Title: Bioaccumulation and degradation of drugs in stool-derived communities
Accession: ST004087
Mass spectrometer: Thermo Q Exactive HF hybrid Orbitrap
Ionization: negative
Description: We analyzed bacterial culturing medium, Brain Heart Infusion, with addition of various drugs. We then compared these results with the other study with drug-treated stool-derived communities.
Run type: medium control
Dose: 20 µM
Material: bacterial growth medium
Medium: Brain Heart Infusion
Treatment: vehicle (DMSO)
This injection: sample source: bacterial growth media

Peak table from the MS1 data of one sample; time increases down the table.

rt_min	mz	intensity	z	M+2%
1.93	157.036	5.5e5	-	-
1.93	327.029	4.1e5	-	-
1.93	425.205	3.5e5	-	-
1.93	385.148	3.0e5	-	-
1.93	325.081	2.6e5	-	-
1.93	505.267	2.4e5	-	-
1.93	552.199	2.1e5	-	-
1.93	477.197	1.9e5	-	-
1.93	226.145	1.8e5	-	-
1.93	390.161	1.7e5	-	-
1.93	113.806	1.7e5	-	-
1.93	204.070	1.6e5	-	-
1.93	303.120	1.5e5	-	-
1.93	249.019	1.5e5	-	-
1.93	402.152	1.3e5	-	-
1.93	112.040	1.3e5	-	-
1.93	385.125	1.2e5	-	-
1.94	89.024	1.1e6	-	-
1.94	152.986	9.7e5	-	-
1.94	116.071	8.7e5	-	-
1.94	175.024	4.1e5	-	-
1.94	466.148	3.7e5	-	-
1.94	265.077	3.7e5	-	-
1.94	113.803	2.1e5	-	-
1.94	404.183	1.9e5	-	-
1.94	194.012	1.8e5	-	-
1.94	135.970	1.6e5	-	-
1.94	472.194	5.0e5	1	-
1.94	311.065	3.2e5	-	-
1.94	521.225	1.8e5	-	-
1.94	273.109	1.3e5	-	-
1.94	632.295	1.2e5	-	-
1.95	629.237	4.6e5	1	-
1.96	227.170	5.0e5	-	-
1.96	429.199	3.7e5	-	-
1.96	373.034	3.7e5	-	-
1.96	390.240	2.3e5	-	-
1.96	494.179	2.1e5	-	-
1.96	228.069	2.0e5	-	-
1.96	572.273	1.9e5	-	-
1.96	264.084	1.8e5	-	-
1.97	188.092	6.6e5	-	-
1.97	200.092	5.1e5	-	-
1.97	154.980	3.5e5	-	-
1.97	386.157	3.0e5	1	-
1.97	295.091	2.6e5	-	-
1.97	315.081	2.2e5	-	-
1.97	252.948	2.0e5	-	-
1.97	602.321	1.8e5	-	-
1.97	426.236	1.5e5	-	-
1.97	257.089	1.3e5	-	-
1.97	232.083	1.2e5	-	-
1.97	201.088	1.2e6	-	-
1.97	311.140	4.0e5	-	-
1.97	570.351	3.7e5	1	-
1.97	290.071	3.3e5	-	-
1.97	323.092	2.4e5	-	-
1.97	173.071	2.0e5	-	-
1.97	181.098	1.5e5	-	-
1.97	237.161	1.4e5	-	-
1.97	209.066	1.2e5	-	-
1.98	131.034	2.7e5	-	-
1.98	182.068	1.4e5	-	-
1.99	255.072	1.4e6	1	-
1.99	225.061	1.1e6	1	-
1.99	313.114	7.7e5	-	-
1.99	477.247	4.7e5	1	-
1.99	174.040	4.1e5	-	-
1.99	283.120	2.8e5	-	-
1.99	185.056	2.5e5	-	-
1.99	439.293	2.4e5	1	-
1.99	143.034	2.0e5	-	-
1.99	275.059	2.0e5	-	-
1.99	381.152	1.7e5	-	-
1.99	271.130	1.6e5	-	-
1.99	163.060	1.6e5	-	-
1.99	554.273	1.3e5	-	-
1.99	181.017	1.2e5	-	-
1.99	158.045	1.2e6	1	-
1.99	338.110	7.7e5	1	-
1.99	285.113	4.6e5	-	-
1.99	363.129	3.0e5	-	-
1.99	325.152	3.0e5	-	-
1.99	219.077	2.9e5	-	-
1.99	275.071	2.4e5	-	-
1.99	198.077	2.4e5	-	-
1.99	114.055	2.4e5	-	-
1.99	522.304	2.2e5	-	-
1.99	250.133	2.1e5	-	-
1.99	296.100	2.1e5	-	-
1.99	349.060	2.0e5	-	-
1.99	149.045	1.9e5	-	-
1.99	378.217	1.9e5	-	-
1.99	312.132	1.7e5	-	-
1.99	62.284	1.6e5	-	-
1.99	62.283	1.5e5	-	-
1.99	405.236	1.5e5	-	-
1.99	411.189	1.3e5	-	-
1.99	187.018	1.3e5	-	-
1.99	267.072	1.2e5	-	-
1.99	205.052	1.2e5	-	-
2.00	94.980	1.0e6	-	-
2.00	184.072	7.9e5	1	-
2.00	61.987	5.7e5	-	-
2.00	368.194	3.9e5	-	-
2.00	213.034	3.8e5	-	-
2.00	414.200	3.6e5	-	-
2.00	456.233	3.0e5	1	-
2.00	404.171	2.3e5	-	-
2.00	271.145	2.0e5	-	-
2.00	169.098	1.8e5	-	-
2.00	98.035	1.7e5	-	-
2.00	123.056	1.6e5	-	-
2.00	431.192	1.6e5	1	-
2.00	287.110	1.6e5	-	-
2.01	241.083	9.2e5	1	-
2.01	202.072	4.7e5	-	-
2.01	242.052	4.7e5	-	-
2.01	367.105	4.4e5	1	-
2.01	71.013	3.2e5	-	-
2.01	180.059	2.5e5	-	-
2.01	530.239	2.5e5	-	-
2.01	275.045	2.2e5	-	-
2.01	493.315	2.2e5	1	-
2.01	388.209	2.0e5	-	-
2.01	590.251	1.8e5	-	-
2.01	157.014	1.8e5	-	-
2.01	393.098	1.7e5	-	-
2.01	557.258	1.4e5	-	-
2.02	298.130	4.5e5	1	-
2.02	198.088	2.2e5	-	-
2.02	411.108	1.6e5	-	-
2.02	399.225	1.5e5	-	-
2.02	468.247	1.4e5	-	-
2.02	306.157	7.4e5	-	-
2.02	625.303	4.4e5	1	-
2.02	366.109	1.6e5	-	-
2.02	186.077	1.6e5	-	-
2.02	258.052	1.4e5	-	-
2.03	340.224	1.1e6	1	-
2.03	60.793	3.6e5	-	-
2.03	471.282	3.6e5	1	-
2.03	458.262	3.6e5	-	-
2.03	60.792	3.2e5	-	-
2.03	299.034	3.2e5	-	-
2.03	244.169	2.9e5	-	-
2.03	311.159	2.0e5	-	-
2.03	248.023	2.0e5	-	-
2.03	112.964	1.8e5	-	-
2.03	150.055	1.8e5	-	-
2.03	406.235	1.6e5	1	-
2.03	78.779	1.4e5	-	-
2.03	281.145	1.2e5	-	-
2.03	427.293	1.2e5	-	-
2.04	357.165	1.3e6	1	-
2.04	214.083	1.3e6	-	-
2.04	279.148	4.1e5	-	-
2.04	372.157	3.1e5	1	-
2.04	343.096	3.0e5	-	-
2.04	690.384	2.4e5	-	-
2.04	354.141	2.1e5	-	-
2.04	306.167	2.0e5	-	-
2.04	195.113	2.0e5	-	-
2.04	199.181	1.7e5	-	-
2.04	250.060	1.2e5	-	-
2.04	78.781	1.2e5	-	-
2.04	316.167	6.8e5	-	-
2.04	346.141	4.4e5	1	-
2.04	582.315	2.9e5	1	-
2.04	377.228	2.4e5	-	-
2.04	450.236	1.6e5	-	-
2.04	289.104	1.3e5	-	-
2.05	887.469	6.7e5	1	17
2.05	376.224	5.7e5	-	-
2.05	247.039	4.0e5	-	-
2.05	399.261	2.4e5	-	-
2.05	113.007	2.2e5	-	-
2.05	489.272	1.4e5	-	-
2.05	538.362	1.2e5	-	-
2.06	283.120	1.4e6	1	-
2.06	329.126	3.2e5	-	-
2.07	235.120	5.0e5	-	-
2.07	61.987	4.8e5	-	-
2.07	229.119	3.7e5	-	-
2.07	390.167	2.4e5	-	-
2.07	496.315	1.6e5	-	-
2.07	230.103	1.4e6	1	-
2.07	226.862	1.3e6	-	-
2.07	144.909	8.2e5	-	-
2.07	192.077	6.9e5	1	-
2.07	266.115	5.6e5	1	-
2.07	216.930	3.8e5	-	-
2.07	246.848	2.5e5	-	-
2.07	344.097	2.5e5	-	-
2.07	212.092	2.4e5	-	-
2.07	324.791	1.4e5	-	-
2.07	143.901	1.3e5	-	-
2.07	429.113	1.3e5	-	-
2.07	96.959	1.3e5	-	-
2.08	267.092	9.1e5	1	-
2.08	231.932	8.9e5	-	-
2.08	634.325	7.5e5	1	9
2.08	240.099	4.2e5	1	-
2.08	306.157	3.9e5	-	-
2.08	523.124	2.9e5	-	-
2.08	352.163	2.7e5	-	-
2.08	80.964	2.5e5	-	-
2.08	329.228	2.4e5	-	-
2.08	268.032	2.1e5	-	-
2.08	225.865	2.1e5	-	-
2.08	439.140	1.8e5	-	-
2.08	313.098	1.7e5	-	-
2.08	187.941	1.7e5	-	-
2.08	413.277	1.4e5	-	-
2.08	79.956	1.4e5	-	-
2.08	288.070	1.3e5	-	-
2.09	467.080	9.0e5	1	-
2.09	165.076	6.3e5	-	-
2.09	412.209	3.7e5	-	-
2.09	575.203	3.1e5	1	-
2.09	211.082	3.1e5	-	-
2.09	421.137	2.8e5	1	-
2.09	358.083	1.6e5	-	-
2.09	125.024	1.4e5	-	-
2.09	332.114	1.4e5	-	-
2.09	201.053	1.3e5	-	-
2.09	434.159	1.2e5	-	-
2.09	373.069	1.2e6	1	-
2.09	113.035	6.9e5	-	-
2.09	322.072	5.9e5	1	-
2.09	295.052	3.5e5	-	-
2.09	537.239	2.9e5	-	-
2.09	297.050	1.4e5	-	-
2.09	588.308	1.2e5	-	-
2.10	173.056	1.1e6	1	-
2.10	519.159	1.1e6	1	10
2.10	316.167	9.3e5	1	-
2.10	442.218	3.1e5	1	-
2.10	143.045	3.1e5	-	-
2.10	391.149	2.0e5	-	-
2.10	364.201	1.9e5	-	-
2.10	763.371	1.8e5	-	-
2.10	191.001	1.6e5	-	-
2.10	487.187	1.4e5	-	-
2.11	328.224	1.4e6	-	-
2.11	509.237	3.9e5	-	-
2.11	215.086	2.2e5	-	-
2.11	375.121	2.1e5	-	-
2.11	527.157	1.9e5	-	-
2.11	539.268	1.6e5	-	-
2.11	685.361	1.6e5	-	-
2.11	488.183	1.3e5	-	-
2.11	353.172	1.3e5	-	-
2.12	493.188	3.8e5	1	-
2.12	404.113	2.6e5	-	-
2.12	303.050	2.0e5	-	-
2.12	145.991	1.9e5	-	-
2.12	225.052	1.6e5	-	-
2.12	498.257	1.6e5	-	-
2.12	125.035	1.4e5	-	-
2.12	441.236	1.0e6	1	-
2.12	245.114	1.0e6	1	-
2.12	261.055	8.3e5	1	-
2.12	234.101	6.8e5	-	-
2.12	61.987	5.7e5	-	-
2.12	75.008	5.6e5	-	-
2.12	211.028	3.5e5	-	-
2.12	671.306	3.5e5	1	-
2.12	264.076	2.9e5	-	-
2.12	281.125	2.2e5	-	-
2.12	383.194	1.8e5	-	-
2.12	454.232	1.7e5	-	-
2.12	359.107	1.4e5	-	-
2.12	477.212	1.2e5	-	-
2.13	326.209	1.4e6	1	-
2.13	358.181	3.8e5	1	-
2.13	100.003	3.0e5	-	-
2.13	246.098	2.8e5	-	-
2.13	348.193	2.1e5	-	-
2.13	385.246	2.0e5	-	-
2.13	429.218	2.0e5	1	-
2.13	392.220	1.9e5	-	-
2.13	361.137	1.7e5	-	-
2.13	440.201	1.7e5	-	-
2.13	443.179	1.6e5	-	-
2.13	692.400	1.3e5	-	-
2.13	264.055	1.2e5	-	-
2.14	314.184	1.3e6	1	-
2.14	139.984	1.0e6	-	-
2.14	342.167	8.5e5	1	-
2.14	203.067	2.9e5	-	-
2.14	412.134	2.5e5	-	-
2.14	128.959	1.6e5	-	-
2.14	587.330	1.3e5	-	-
2.14	219.008	4.8e5	-	-
2.14	322.131	3.2e5	1	-
2.14	317.135	1.6e5	-	-
2.14	362.209	1.5e5	-	-
2.14	368.136	1.3e5	-	-
2.15	295.112	7.4e5	1	-
2.15	526.234	3.4e5	-	-
2.15	195.113	2.0e5	-	-
2.16	302.151	6.8e5	-	-
2.16	378.142	5.9e5	1	11
2.16	424.184	4.8e5	-	-
2.16	264.088	4.0e5	-	-
2.16	367.162	2.5e5	-	-
2.16	536.263	2.4e5	-	-
2.16	678.384	2.1e5	-	-
2.16	309.121	2.1e5	-	-
2.16	415.220	1.7e5	-	-
2.16	222.044	1.6e5	-	-
2.16	560.321	1.4e5	-	-
2.17	437.277	1.0e6	1	-
2.17	344.146	9.0e5	1	-
2.17	296.100	7.5e5	-	-
2.17	233.037	4.9e5	-	-
2.17	333.029	3.6e5	-	-
2.17	153.066	3.5e5	-	-
2.17	477.272	3.1e5	-	-
2.17	233.118	3.1e5	-	-
2.17	214.072	2.9e5	-	-
2.17	235.111	2.9e5	-	-
2.17	505.194	2.7e5	1	-
2.17	439.208	2.1e5	-	-
2.17	215.140	2.1e5	-	-
2.17	280.083	1.7e5	-	-
2.17	379.035	1.6e5	-	-
2.17	183.092	1.3e5	-	-
2.17	331.081	1.3e5	-	-
2.17	548.320	1.2e5	-	-
2.17	360.196	5.8e5	1	-
2.17	603.265	2.6e5	-	-
2.17	522.330	2.5e5	1	-
2.17	579.351	2.3e5	-	-
2.17	443.288	1.5e5	-	-
2.17	655.384	1.5e5	-	-
2.17	470.215	1.4e5	-	-
2.17	399.261	1.4e5	-	-
2.17	535.277	1.4e5	-	-
2.18	219.089	3.9e5	-	-
2.18	396.172	2.6e5	-	-
2.18	112.964	1.7e5	-	-
2.18	431.231	1.6e5	1	-
2.19	151.060	4.3e5	-	-
2.19	397.246	2.5e5	-	-
2.19	133.015	2.4e5	-	-
2.19	205.073	2.2e5	-	-
2.19	209.834	6.6e5	-	-
2.19	215.868	3.9e5	-	-
2.19	258.819	3.7e5	-	-
2.19	197.066	3.5e5	-	-
2.19	253.827	3.4e5	-	-
2.19	412.173	2.9e5	-	-
2.19	200.805	2.3e5	-	-
2.19	151.039	2.3e5	-	-
2.20	376.152	1.0e6	1	-
2.20	228.087	3.9e5	-	-
2.20	256.822	3.8e5	-	-
2.20	302.162	3.4e5	-	-
2.20	486.203	2.8e5	-	-
2.20	221.903	2.7e5	-	-
2.20	201.088	2.5e5	-	-
2.20	401.204	1.4e5	-	-
2.20	284.114	1.4e5	-	-
2.21	180.066	1.3e6	-	-
2.21	259.049	1.0e6	-	-
2.21	227.049	8.5e5	-	-
2.21	193.815	8.2e5	-	-
2.21	92.927	8.0e5	-	-
2.21	380.196	6.5e5	-	-
2.21	545.283	6.3e5	1	-
2.21	324.157	5.9e5	-	-
2.21	374.115	5.5e5	-	-
2.21	338.139	4.8e5	-	-
2.21	98.798	4.5e5	-	-
2.21	230.067	4.3e5	-	-
2.21	360.133	4.2e5	-	-
2.21	94.924	4.2e5	-	-
2.21	221.024	3.7e5	-	-
2.21	98.800	3.7e5	-	-
2.21	426.236	3.4e5	-	-
2.21	261.046	3.3e5	-	-
2.21	292.096	3.2e5	-	-
2.21	301.069	3.1e5	-	-
2.21	315.156	3.1e5	-	-
2.21	333.131	2.9e5	-	-
2.21	192.033	2.8e5	-	-
2.21	491.214	2.8e5	-	-
2.21	262.072	2.1e5	-	-
2.21	348.193	2.0e5	-	-
2.21	527.192	2.0e5	-	-
2.21	302.066	2.0e5	-	-
2.21	475.255	1.9e5	-	-
2.21	233.060	1.8e5	-	-
2.21	295.053	1.8e5	-	-
2.21	268.088	1.7e5	-	-
2.21	92.006	1.6e5	-	-
2.21	66.283	1.4e5	-	-
2.21	301.140	1.4e5	-	-
